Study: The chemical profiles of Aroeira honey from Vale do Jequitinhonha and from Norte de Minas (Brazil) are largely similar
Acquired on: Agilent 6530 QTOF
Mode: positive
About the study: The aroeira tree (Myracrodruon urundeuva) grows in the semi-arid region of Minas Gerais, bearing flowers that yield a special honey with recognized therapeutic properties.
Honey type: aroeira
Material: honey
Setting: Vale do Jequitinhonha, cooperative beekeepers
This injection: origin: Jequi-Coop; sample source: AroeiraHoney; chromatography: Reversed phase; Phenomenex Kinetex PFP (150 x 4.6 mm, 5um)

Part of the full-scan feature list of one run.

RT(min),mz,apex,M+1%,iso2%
6.82,126.949,1.0e3,-,-
6.82,256.111,1.6e3,-,-
6.82,301.197,9.8e2,-,-
6.84,230.129,2.8e3,-,-
6.84,156.077,2.3e3,-,-
6.84,342.107,2.1e3,-,-
6.84,258.124,1.4e3,-,-
6.85,274.119,2.8e3,-,-
6.86,125.023,1.0e3,-,-
6.87,173.108,3.6e3,-,-
6.87,134.060,2.0e3,-,-
6.87,501.160,1.8e3,-,-
6.87,176.072,1.1e3,-,-
6.87,149.058,1.9e3,-,-
6.87,148.076,1.9e3,-,-
6.87,166.960,1.4e3,-,-
6.88,132.045,4.0e3,-,-
6.88,140.959,1.4e3,-,-
6.88,261.045,1.2e3,-,-
6.88,279.162,1.1e3,-,-
6.88,315.105,1.0e3,-,-
6.88,347.124,1.0e3,-,-
6.89,368.153,1.8e3,-,-
6.89,205.097,1.8e3,-,-
6.89,262.107,1.6e3,-,-
6.89,162.131,1.1e3,-,-
6.89,120.045,9.9e2,-,-
6.90,221.092,2.5e3,-,-
6.90,230.081,1.5e3,-,-
6.90,247.111,1.3e3,-,-
6.90,441.803,1.1e3,-,-
6.90,234.149,1.0e3,-,-
6.91,298.129,3.6e3,-,-
6.91,188.071,2.1e3,-,-
6.91,234.112,1.6e3,-,-
6.91,389.133,1.6e3,-,-
6.91,248.128,1.3e3,-,-
6.91,176.106,1.1e3,-,-
6.92,391.284,2.8e3,-,-
6.92,136.075,2.8e3,-,-
6.92,157.077,1.3e3,-,-
6.92,104.053,9.8e2,-,-
6.93,401.193,1.2e3,-,-
6.93,194.118,3.5e3,-,-
6.93,339.155,1.5e3,-,-
6.93,297.240,1.3e3,-,-
6.93,193.931,1.2e3,-,-
6.93,161.078,1.1e3,-,-
6.93,177.101,1.1e3,-,-
6.93,174.057,1.0e3,-,-
6.94,414.270,1.7e3,-,-
6.94,315.159,1.5e3,-,-
6.94,231.081,1.2e3,-,-
6.95,161.062,1.5e3,-,-
6.95,129.102,1.2e3,-,-
6.96,543.182,2.1e3,-,-
6.96,198.932,9.7e2,-,-
6.97,349.177,2.9e3,-,-
6.97,149.063,1.7e3,-,-
6.98,294.134,2.2e3,-,-
6.98,279.159,1.6e3,-,-
6.98,248.124,9.7e2,-,-
6.98,337.140,2.2e3,-,-
6.98,185.113,1.5e3,-,-
6.98,204.102,1.1e3,-,-
6.98,140.984,1.0e3,-,-
6.99,146.060,2.6e3,-,-
6.99,153.138,1.6e3,-,-
6.99,250.107,1.2e3,-,-
6.99,109.101,9.6e2,-,-
7.00,391.184,1.1e3,-,-
7.01,363.189,1.7e3,-,-
7.02,186.149,3.7e3,-,-
7.02,265.024,1.5e3,-,-
7.02,144.102,1.0e3,-,-
7.03,333.145,1.3e3,-,-
7.03,170.998,1.3e3,-,-
7.03,162.127,1.0e3,-,-
7.03,162.090,1.0e3,-,-
7.03,441.801,1.0e3,-,-
7.03,308.152,9.7e2,-,-
7.03,326.160,3.0e3,29,-
7.03,333.107,1.3e3,-,-
7.04,149.058,2.1e3,-,-
7.04,170.994,1.1e3,-,-
7.05,382.149,1.1e3,-,-
7.05,252.124,1.0e3,-,-
7.05,111.948,9.6e2,-,-
7.06,206.119,1.9e3,-,-
7.06,315.157,1.6e3,-,-
7.06,224.095,1.2e3,-,-
7.06,122.054,1.2e3,-,-
7.07,383.146,1.2e3,-,-
7.07,301.184,1.2e3,-,-
7.07,123.045,9.9e2,-,-
7.08,140.956,1.4e3,-,-
7.09,428.191,1.9e3,-,-
7.09,150.090,1.2e3,-,-
7.09,116.931,1.8e3,-,-
7.09,260.092,1.5e3,-,-
7.09,114.948,1.0e3,-,-
7.10,398.180,2.6e3,28,21
7.10,152.980,1.5e3,-,-
7.11,319.166,2.1e3,-,-
7.12,162.112,1.0e3,-,-
7.12,141.001,9.8e2,-,-
7.13,501.157,2.1e3,-,-
7.14,151.088,1.7e3,-,-
7.14,134.893,1.5e3,-,-
7.14,224.091,1.1e3,-,-
7.14,124.038,9.6e2,-,-
7.14,107.049,3.6e3,-,-
7.14,512.374,3.1e3,53,-
7.15,309.095,2.4e3,-,-
7.15,231.084,1.0e3,-,-
7.16,447.205,1.5e3,-,-
7.16,112.996,1.1e3,-,-
7.16,144.081,1.0e3,-,-
7.17,306.132,2.1e3,-,-
7.17,145.075,1.6e3,-,-
7.17,104.010,9.6e2,-,-
7.18,110.071,1.4e3,-,-
7.19,134.097,2.5e3,-,-
7.20,339.105,2.5e3,24,-
7.20,299.114,1.8e3,-,-
7.20,185.113,1.4e3,-,-
7.20,333.102,1.3e3,-,-
7.20,144.102,1.0e3,-,-
7.20,382.149,1.1e3,-,-
7.20,136.986,9.9e2,-,-
7.20,345.110,9.8e2,-,-
7.21,111.043,1.7e3,-,-
7.21,267.191,1.4e3,-,-
7.22,391.186,3.0e3,33,-
7.23,233.137,1.0e3,-,-
7.24,173.107,4.1e3,-,-
7.24,114.066,1.1e3,-,-
7.24,174.113,9.7e2,-,-
7.25,121.081,1.0e3,-,-
7.25,289.095,1.3e3,-,-
7.25,164.107,1.2e3,-,-
7.25,134.943,1.1e3,-,-
7.25,167.033,9.9e2,-,-
7.25,114.954,9.7e2,-,-
7.26,105.033,1.4e3,-,-
7.26,297.239,1.2e3,-,-
7.26,133.051,9.8e2,-,-
7.27,365.106,1.3e3,-,-
7.27,238.107,1.2e3,-,-
7.27,146.096,1.2e3,-,-
7.28,248.128,3.0e3,-,-
7.28,149.059,2.3e3,-,-
7.28,166.087,1.1e3,-,-
7.29,194.117,4.0e3,-,-
7.29,192.102,3.8e3,-,-
7.29,501.157,1.6e3,-,-
7.29,247.111,1.1e3,-,-
7.30,240.943,3.2e3,-,-
7.30,123.117,1.6e3,-,-
7.30,122.968,1.6e3,-,-
7.30,268.145,3.8e3,-,-
7.30,333.106,1.8e3,-,-
7.30,132.046,1.1e3,-,-
7.30,135.044,1.0e3,-,-
7.31,191.119,3.7e3,-,-
7.31,319.167,2.3e3,-,-
7.31,258.172,1.0e3,-,-
7.31,219.049,9.6e2,-,-
7.32,117.058,3.2e3,-,-
7.32,185.111,1.5e3,-,-
7.33,111.061,2.8e3,-,-
7.33,123.059,2.2e3,-,-
7.33,286.155,1.9e3,-,-
7.33,137.063,1.2e3,-,-
7.34,109.045,2.8e3,-,-
7.34,222.024,1.4e3,-,-
7.34,187.152,1.1e3,-,-
7.35,167.050,4.3e3,-,-
7.35,101.039,3.8e3,-,-
7.35,142.087,1.4e3,-,-
7.35,228.042,1.2e3,-,-
7.35,108.080,1.0e3,-,-
7.35,258.170,9.9e2,-,-
7.36,190.087,2.4e3,22,-
7.36,333.182,1.7e3,-,-
7.36,176.071,1.1e3,-,-
7.37,124.963,1.1e3,-,-
7.37,351.077,9.9e2,-,-
7.38,133.927,1.9e3,-,-
7.38,247.109,1.7e3,-,-
7.39,128.143,3.2e3,-,-
7.39,467.202,3.2e3,30,-
7.39,509.177,2.3e3,-,-
7.40,382.148,1.4e3,-,-
7.40,380.131,1.3e3,-,-
7.41,334.136,1.1e3,-,-
7.41,105.032,1.0e3,-,-
7.41,145.076,2.1e3,-,-
7.41,334.142,1.1e3,-,-
7.41,154.973,1.1e3,-,-
